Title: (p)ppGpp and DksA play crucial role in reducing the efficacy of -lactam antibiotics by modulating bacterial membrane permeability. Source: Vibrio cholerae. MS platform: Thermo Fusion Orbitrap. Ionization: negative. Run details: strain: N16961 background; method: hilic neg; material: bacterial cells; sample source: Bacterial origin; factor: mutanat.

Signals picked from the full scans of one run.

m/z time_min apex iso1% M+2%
507.5813 4.16 9.7e3 - -
302.8668 4.16 8.8e3 - -
282.8089 4.16 8.0e3 - -
108.0214 4.16 7.5e3 - -
310.8982 4.16 7.2e3 - -
344.7232 4.16 7.1e3 - -
366.7704 4.16 7.0e3 - -
388.6641 4.16 6.5e3 - -
670.4141 4.16 6.0e3 - -
637.5271 4.16 5.7e3 - -
293.0033 4.16 5.3e3 - -
284.8954 4.16 5.1e3 - -
242.2208 4.16 4.9e3 - -
199.0725 4.19 2.5e4 - -
185.0567 4.19 1.4e4 - -
157.9081 4.19 9.8e3 - -
234.1582 4.19 9.1e3 - -
219.8455 4.19 8.3e3 - -
273.0262 4.19 6.2e3 - -
279.0391 4.19 6.2e3 - -
160.9354 4.19 5.8e3 - -
362.9328 4.19 5.7e3 - -
290.9974 4.19 5.5e3 - -
170.0238 4.19 5.4e3 - -
278.8616 4.19 5.2e3 - -
713.4566 4.19 5.1e3 - -
217.1082 4.19 4.6e3 - -
268.7932 4.22 1.5e4 - -
289.0001 4.22 1.4e4 - -
250.9732 4.22 1.3e4 - -
221.8425 4.22 7.0e3 - -
598.4778 4.22 6.9e3 - -
192.9586 4.22 6.7e3 - -
240.7983 4.22 6.7e3 - -
974.1324 4.22 5.9e3 - -
262.0183 4.22 5.8e3 - -
600.4745 4.22 5.5e3 - -
226.8164 4.22 4.9e3 - -
274.8666 4.22 4.7e3 - -
151.0611 4.25 2.1e4 - -
